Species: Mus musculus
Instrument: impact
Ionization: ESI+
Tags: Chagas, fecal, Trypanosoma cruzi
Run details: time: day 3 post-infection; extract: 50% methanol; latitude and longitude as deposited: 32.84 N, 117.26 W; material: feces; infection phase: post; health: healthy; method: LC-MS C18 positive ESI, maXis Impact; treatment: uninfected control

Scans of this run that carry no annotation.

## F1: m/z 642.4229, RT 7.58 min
Top, 50-100%: [469.367 165.096]
High, 15-50%: [613.408 470.372 333.156 175.135 131.074 117.096]
Mid, 4-15%: [623.372 613.912 565.311 449.231 391.198 389.256 233.176 166.103 103.044 87.049]

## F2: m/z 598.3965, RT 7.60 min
Top, 50-100%: [569.377 563.369 562.370 457.335 419.223 313.198 175.137 117.094 103.043]
High, 15-50%: [596.289 569.875 477.267 462.267 361.189 331.211 233.178 103.081 99.085]

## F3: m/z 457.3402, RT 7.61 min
Top, 50-100%: [165.095]
Mid, 4-15%: [321.283 205.126 202.172 166.097 161.137 147.120 133.106 95.090 81.076]

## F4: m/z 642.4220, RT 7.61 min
Top, 50-100%: [469.368 175.137 165.096]
High, 15-50%: [623.369 613.412 565.318 507.286 470.376 449.239 447.296 429.284 391.197 389.255 157.108 117.096 103.045]
Mid, 4-15%: [606.368 371.243]

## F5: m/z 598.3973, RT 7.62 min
Top, 50-100%: [117.095]
High, 15-50%: [593.352 569.880 569.380 563.379 562.372 535.307 477.266 457.330 419.229 361.188 331.209 313.197 255.160 233.176 175.137 103.044 99.086]

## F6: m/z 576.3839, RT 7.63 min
Top, 50-100%: [547.863 175.137 117.094]
High, 15-50%: [574.352 549.325 547.368 540.865 540.362 491.287 433.245 375.201 233.177 161.086 157.126 115.081 108.089 103.045 87.049]

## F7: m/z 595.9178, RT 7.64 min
Top, 50-100%: [569.879 569.374 419.228 361.189 175.137 117.096 103.044]
High, 15-50%: [593.354 592.899 592.392 535.312 477.270 462.266 303.145 255.162 205.108 99.085 87.048]

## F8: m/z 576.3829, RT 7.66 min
Top, 50-100%: [549.327 547.366 491.291 433.245 429.286 389.257 375.202 175.137 117.096 103.044]
High, 15-50%: [548.366 547.869 434.246 371.241 317.164 186.127 99.085 87.048]

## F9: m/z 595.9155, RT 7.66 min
Top, 50-100%: [593.358 592.394 569.380 535.312 477.270 462.273 447.289 419.228 303.146 175.137 131.075 117.097 99.085 87.049]
High, 15-50%: [389.251 361.184 115.081 103.042]

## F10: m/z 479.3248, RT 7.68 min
Top, 50-100%: [395.260 187.040 165.094]
High, 15-50%: [396.261 341.306 327.196 205.127 161.136 149.100 95.091]

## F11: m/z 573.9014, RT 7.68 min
Top, 50-100%: [571.400 547.371 433.239 133.093 117.095]
High, 15-50%: [570.890 550.340 491.292 331.211 233.174 175.138 157.109 131.073 108.091 105.076 87.051]

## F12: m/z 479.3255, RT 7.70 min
Top, 50-100%: [395.257 327.197 165.095]
High, 15-50%: [461.304 396.262 328.197 231.141 205.126 187.043 177.091 109.106]
Mid, 4-15%: [341.302 203.110 135.125 107.093 95.088]

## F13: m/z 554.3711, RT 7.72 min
Top, 50-100%: [313.276 145.090]
High, 15-50%: [551.354 525.866 525.350 389.225 331.176 233.180 175.101 166.097]

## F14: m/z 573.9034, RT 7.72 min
Top, 50-100%: [433.237 177.117 133.090 117.096]
High, 15-50%: [549.332 547.363 540.366 371.225 313.280 89.066]

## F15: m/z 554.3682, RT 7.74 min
Top, 50-100%: [313.277 145.090]
High, 15-50%: [525.352 505.294 389.213 184.079 157.130 142.944 117.093]

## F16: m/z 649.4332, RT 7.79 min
Top, 50-100%: [620.415 613.410 175.135 117.097]
High, 15-50%: [647.441 647.393 637.371 521.296 463.251 429.298 389.252 347.172 233.178 186.132 157.126 157.106 103.043 99.084]

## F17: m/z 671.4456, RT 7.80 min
Top, 50-100%: [348.290 175.138 117.095]
High, 15-50%: [642.929 623.354 566.322 565.314 507.281 449.239 391.199 389.249 331.214 255.163 233.180 186.130 176.140 115.079 103.044]

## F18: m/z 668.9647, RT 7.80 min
Top, 50-100%: [665.940 665.444 175.137 117.095]
High, 15-50%: [642.931 642.427 623.370 565.318 449.238 391.196 348.292 331.203 291.223 233.181 186.128 108.089 103.043 99.086]

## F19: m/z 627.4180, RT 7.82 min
Top, 50-100%: [175.137 117.095]
High, 15-50%: [598.904 598.406 593.355 535.312 477.267 447.293 419.224 389.254 361.186 348.289 331.212 255.159 233.177 115.079 103.043 87.049]

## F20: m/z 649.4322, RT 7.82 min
Top, 50-100%: [620.421 579.339 471.381 347.169 175.136 117.096 103.045]
High, 15-50%: [646.472 637.376 621.419 521.294 463.253 405.213 313.199 163.105 157.107 115.079 87.048]

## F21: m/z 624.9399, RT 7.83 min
Top, 50-100%: [622.029]
High, 15-50%: [623.034 175.137 117.095]
Mid, 4-15%: [621.421 598.902 598.404 593.357 540.002 535.302 477.267 419.238 361.187 233.176 147.068 108.092 103.045 99.084]

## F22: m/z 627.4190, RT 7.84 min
Top, 50-100%: [598.401 593.351 535.310 477.268 419.228 175.136 117.095]
High, 15-50%: [447.296 389.252 361.186 303.146 233.176 186.131 157.107 115.080 103.043 99.086 87.049]

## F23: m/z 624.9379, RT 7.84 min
Top, 50-100%: [622.030]
High, 15-50%: [117.094]
Mid, 4-15%: [623.032 598.408 593.351 540.010 535.311 477.990 477.272 419.224 361.188 313.203 233.177 175.136 157.109 147.071 108.090 103.043]

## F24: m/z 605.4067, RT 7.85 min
Top, 50-100%: [165.095]
High, 15-50%: [117.095]
Mid, 4-15%: [576.384 549.322 491.291 433.243 431.388 389.257 375.195 313.202 233.179 175.136 166.100 157.126 157.109 108.091 103.044 99.086]

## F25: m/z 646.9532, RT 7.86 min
Top, 50-100%: [643.433 471.384]
High, 15-50%: [645.435 637.382 620.415 579.335 472.382 463.259 405.211 389.252 233.177 175.137 165.095 131.073 117.095 103.045 87.050]
Mid, 4-15%: [521.288]

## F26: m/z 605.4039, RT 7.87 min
Top, 50-100%: [165.095]
High, 15-50%: [576.387 117.095]
Mid, 4-15%: [603.415 576.892 569.387 491.283 459.254 433.241 375.205 313.202 265.050 233.179 175.136 166.098 157.126 99.085 87.050]

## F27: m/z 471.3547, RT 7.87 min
Top, 50-100%: [321.277]
High, 15-50%: [165.096 157.109]

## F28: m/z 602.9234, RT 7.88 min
Top, 50-100%: [165.095 117.096]
High, 15-50%: [599.902 599.405 576.381 549.326 547.355 491.287 459.256 433.239 375.202 313.201 265.045 255.158 233.180 175.137 115.082 103.045]

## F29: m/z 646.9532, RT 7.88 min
Top, 50-100%: [643.424 471.381]
High, 15-50%: [645.396 644.423 643.936 472.398 463.251 405.205 389.254 353.198 233.180 165.084 117.096 103.041]

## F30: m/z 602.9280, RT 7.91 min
Top, 50-100%: [175.137 165.096 117.096]
High, 15-50%: [601.384 599.390 549.324 491.286 473.363 433.245 389.250 375.208 339.290 331.208 265.044 233.180 115.080 103.042]

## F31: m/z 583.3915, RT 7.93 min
Top, 50-100%: [554.377 339.293 145.091]
High, 15-50%: [563.343 558.023 555.366 448.253 389.218 371.242 331.211 175.136 131.073 117.095 117.058 86.102]

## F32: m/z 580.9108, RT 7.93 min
Top, 50-100%: [554.370 339.292 145.091 117.095 117.059]
High, 15-50%: [563.337 554.873 447.266 390.244 389.220 331.182 233.183 175.138 157.107 87.048]

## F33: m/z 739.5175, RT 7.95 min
Top, 50-100%: [737.989 737.487]
High, 15-50%: [459.359 263.141 120.085 116.074 86.102]
Mid, 4-15%: [736.483 477.369 460.363 364.286 346.275 264.145 261.162 233.169 175.136 117.095]
Low, 0-4%: [131.074]

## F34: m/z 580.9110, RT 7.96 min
Top, 50-100%: [577.387 339.293 175.137 145.090]
High, 15-50%: [554.878 554.377 505.295 447.264 390.213 331.177 313.178 117.097]

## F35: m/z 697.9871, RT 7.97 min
Top, 50-100%: [694.462 175.137 117.096]
High, 15-50%: [681.412 671.948 623.359 563.381 391.190 389.257 333.161 291.219 233.175 207.132 186.129 157.128 131.076 115.080 99.085]

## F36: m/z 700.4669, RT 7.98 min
Top, 50-100%: [175.137 117.096]
High, 15-50%: [681.408 671.448 623.357 565.320 507.277 391.191 333.159 313.196 255.163 233.179 186.129 157.127 157.109 103.042 99.085 87.049]

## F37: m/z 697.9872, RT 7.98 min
Top, 50-100%: [694.464 175.136 117.096]
High, 15-50%: [694.962 693.968 681.403 671.442 623.372 565.325 507.282 449.239 391.192 389.256 313.201 233.178 215.150 186.128 103.045]

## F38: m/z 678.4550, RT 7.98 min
Top, 50-100%: [175.138 117.095]
High, 15-50%: [579.338 313.202 233.178 157.125 157.109 115.081 108.090 103.044]
Mid, 4-15%: [649.442 637.373 463.255 405.217 371.244 186.130 176.138 99.086]

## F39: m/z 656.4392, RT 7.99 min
Top, 50-100%: [175.137 117.096]
High, 15-50%: [653.453 627.928 627.424 621.413 620.919 620.413 535.317 447.303 371.243 361.180 233.176 186.128 133.092 131.074 99.086 87.049]

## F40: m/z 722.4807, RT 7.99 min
Top, 50-100%: [175.137 117.096]
High, 15-50%: [693.464 667.390 609.349 551.313 447.296 389.256 377.179 371.247 313.199 291.221 233.178 157.125 157.110 133.089 115.083 103.044]

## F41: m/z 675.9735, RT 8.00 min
Top, 50-100%: [175.137 117.096]
High, 15-50%: [672.448 637.376 579.337 463.250 405.207 389.249 347.171 331.211 313.203 233.179 186.127 157.124 133.090 108.090 103.044 87.049]

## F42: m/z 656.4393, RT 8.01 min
Top, 50-100%: [175.137 117.096]
High, 15-50%: [653.407 627.915 627.417 593.349 535.315 477.273 389.250 331.215 313.200 303.143 255.159 233.178 157.126 157.107 115.077 99.085]

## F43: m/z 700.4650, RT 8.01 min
Top, 50-100%: [681.397 623.364 233.180 175.137 117.096]
High, 15-50%: [671.447 565.325 449.239 447.287 391.195 389.258 371.241 333.156 255.156 186.128 158.079 133.090 103.043]

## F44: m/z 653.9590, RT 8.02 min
Top, 50-100%: [175.136 117.096]
High, 15-50%: [651.394 627.432 593.349 535.310 477.266 447.300 419.226 389.256 313.197 291.220 233.177 205.111 157.126 115.079 103.044 99.086]

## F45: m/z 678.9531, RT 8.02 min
Top, 50-100%: [637.378 447.299 405.210 233.180 175.137 117.096]
High, 15-50%: [677.407 649.439 579.339 521.294 463.254 389.255 347.175 186.126 157.127 157.108 103.044 99.085]

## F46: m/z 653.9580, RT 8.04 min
Top, 50-100%: [175.135 117.095]
High, 15-50%: [651.394 650.440 593.346 535.311 477.268 419.227 389.256 361.184 255.158 233.180 186.128 157.126 115.081 103.045 99.086 87.049]

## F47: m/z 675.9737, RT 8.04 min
Top, 50-100%: [672.445 175.137 117.095]
High, 15-50%: [672.958 671.943 649.439 637.377 579.344 463.250 405.208 347.171 233.179 157.111 133.091 115.079 103.042 99.084 87.050]

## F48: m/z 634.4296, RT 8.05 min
Top, 50-100%: [117.096]
High, 15-50%: [631.456 605.406 549.328 491.278 433.240 389.259 375.198 317.159 313.191 233.176 186.129 175.136 157.126 108.090 103.043 99.084 87.049]

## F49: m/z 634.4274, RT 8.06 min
Top, 50-100%: [175.137 117.095]
High, 15-50%: [631.410 605.912 605.413 549.338 491.281 433.239 389.249 375.198 313.202 233.181 157.123 157.107 108.089 103.043 99.085 87.049]

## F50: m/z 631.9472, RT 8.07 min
Top, 50-100%: [549.326 433.244 175.139 117.096]
High, 15-50%: [629.442 628.423 605.400 550.324 491.283 389.249 375.203 353.233 186.124 179.104 177.116 157.108 103.044 99.081]

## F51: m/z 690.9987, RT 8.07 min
Top, 50-100%: [689.435 656.427 469.362 175.136 131.072 117.096 115.083]
High, 15-50%: [656.914 623.356 609.378 551.339 435.260 157.109 103.043 89.066]

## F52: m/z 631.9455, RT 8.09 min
Top, 50-100%: [628.418 175.136 117.097]
High, 15-50%: [630.438 628.930 607.371 605.414 505.332 492.286 491.285 433.238 375.201 353.226 233.182 157.126 157.106 103.044 99.086]

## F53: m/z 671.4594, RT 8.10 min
Top, 50-100%: [634.911 634.410 131.075 117.096]
High, 15-50%: [669.414 668.419 667.915 635.412 233.180 185.120 177.114 175.136 115.079 87.051]

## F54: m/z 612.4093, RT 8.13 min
Top, 50-100%: [583.393 485.359 389.214 175.138 117.094]
High, 15-50%: [609.352 583.897 563.343 505.316 447.257 389.257 279.234 155.108 123.124 115.080 95.092]

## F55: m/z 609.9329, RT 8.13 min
Top, 50-100%: [607.385 606.415 175.135 117.096]
High, 15-50%: [606.892 583.898 583.389 563.345 547.690 447.304 389.250 389.219 371.255 331.204 277.216 99.086]

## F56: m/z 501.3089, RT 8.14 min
Top, 50-100%: [499.342]
Mid, 4-15%: [222.068]
Low, 0-4%: [498.362]

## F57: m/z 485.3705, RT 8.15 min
Top, 50-100%: [321.280]
High, 15-50%: [483.383 483.348 322.281]
Mid, 4-15%: [482.368 197.084 165.094 147.124]

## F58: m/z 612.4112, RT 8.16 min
Top, 50-100%: [609.340 583.403 563.341 506.312 505.300 447.259 175.134 117.094]
High, 15-50%: [609.394 583.898 505.343 313.205 291.215 277.213 157.108 131.073 87.050]

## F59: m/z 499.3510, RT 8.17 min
Top, 50-100%: [497.357 497.330]
High, 15-50%: [497.280 481.333 117.099]
Mid, 4-15%: [482.325]

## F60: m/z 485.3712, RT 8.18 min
Top, 50-100%: [483.380 321.279]
Mid, 4-15%: [482.371 482.258 457.324 322.285]
Low, 0-4%: [483.259 323.290 165.094]

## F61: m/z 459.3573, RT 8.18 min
Top, 50-100%: [165.095]
High, 15-50%: [457.351 166.098]
Mid, 4-15%: [457.297 413.343 206.126 205.126 204.118 203.112 197.083 191.110 189.134 177.095 161.136 149.099 137.100 135.120 109.106]

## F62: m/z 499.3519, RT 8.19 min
Top, 50-100%: [497.360 497.326]
High, 15-50%: [497.271 481.325]

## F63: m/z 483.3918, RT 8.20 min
Top, 50-100%: [481.366 481.260]
High, 15-50%: [480.317 399.327 321.279]
Mid, 4-15%: [465.377 400.334 322.283 263.204 165.094]

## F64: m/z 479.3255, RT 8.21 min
Top, 50-100%: [477.299 165.095]
Mid, 4-15%: [321.283 215.180 203.106 175.154 149.134 137.097 135.120 109.106]

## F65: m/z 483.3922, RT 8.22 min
Top, 50-100%: [481.365]
High, 15-50%: [481.325 481.254 480.318 453.375 321.278]
Mid, 4-15%: [400.344 399.324 322.279 187.037 165.094]

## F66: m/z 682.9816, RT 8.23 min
Top, 50-100%: [233.177 175.137 117.095]
High, 15-50%: [679.460 656.440 651.397 593.351 535.312 447.295 389.253 361.187 186.128 157.108 147.068 115.082 103.044 99.085 87.049]

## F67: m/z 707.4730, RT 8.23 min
Top, 50-100%: [175.137 117.095]
High, 15-50%: [695.412 678.453 637.373 579.342 521.297 463.251 447.291 405.210 389.252 371.240 347.169 331.210 313.204 233.178 157.126 87.049]

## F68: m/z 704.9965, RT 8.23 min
Top, 50-100%: [701.469 175.137 117.096]
High, 15-50%: [702.487 701.973 695.422 678.452 637.376 579.333 521.305 463.253 405.207 389.253 233.177 186.127 184.073 115.078 108.090]

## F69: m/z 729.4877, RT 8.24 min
Top, 50-100%: [175.136 117.095]
High, 15-50%: [681.406 623.355 565.327 505.331 447.292 391.197 313.204 233.177 186.127 157.126 157.107 131.073 115.077 108.092 89.063]
Mid, 4-15%: [133.090]

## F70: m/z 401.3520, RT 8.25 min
Top, 50-100%: [109.070 97.069]
High, 15-50%: [383.333 299.240 123.085]
Mid, 4-15%: [384.337 271.212 177.131 161.137 159.121 149.137 147.120 135.121 123.121 121.104 110.073 109.105 95.090]

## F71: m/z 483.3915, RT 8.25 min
Top, 50-100%: [481.366]
High, 15-50%: [481.261 321.277]
Mid, 4-15%: [480.272 453.374 187.038]

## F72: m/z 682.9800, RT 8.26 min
Top, 50-100%: [175.138 117.095]
High, 15-50%: [679.958 679.456 651.401 593.353 535.310 505.337 447.292 419.225 389.255 361.185 233.178 157.126 157.108 115.082 103.044 99.083]

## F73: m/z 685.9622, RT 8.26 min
Top, 50-100%: [593.354 477.267 447.296 389.252 313.202 233.176 175.137 117.095]
High, 15-50%: [656.438 651.409 594.349 535.306 505.336 419.227 361.185 186.128 131.074 87.049]

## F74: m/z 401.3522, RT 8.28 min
Top, 50-100%: [109.069 97.070]
High, 15-50%: [383.333 123.085]
Mid, 4-15%: [384.337 365.323 299.239 177.131 175.152 159.121 149.136 147.121 135.121 133.105 110.073 109.106 95.091 81.076]
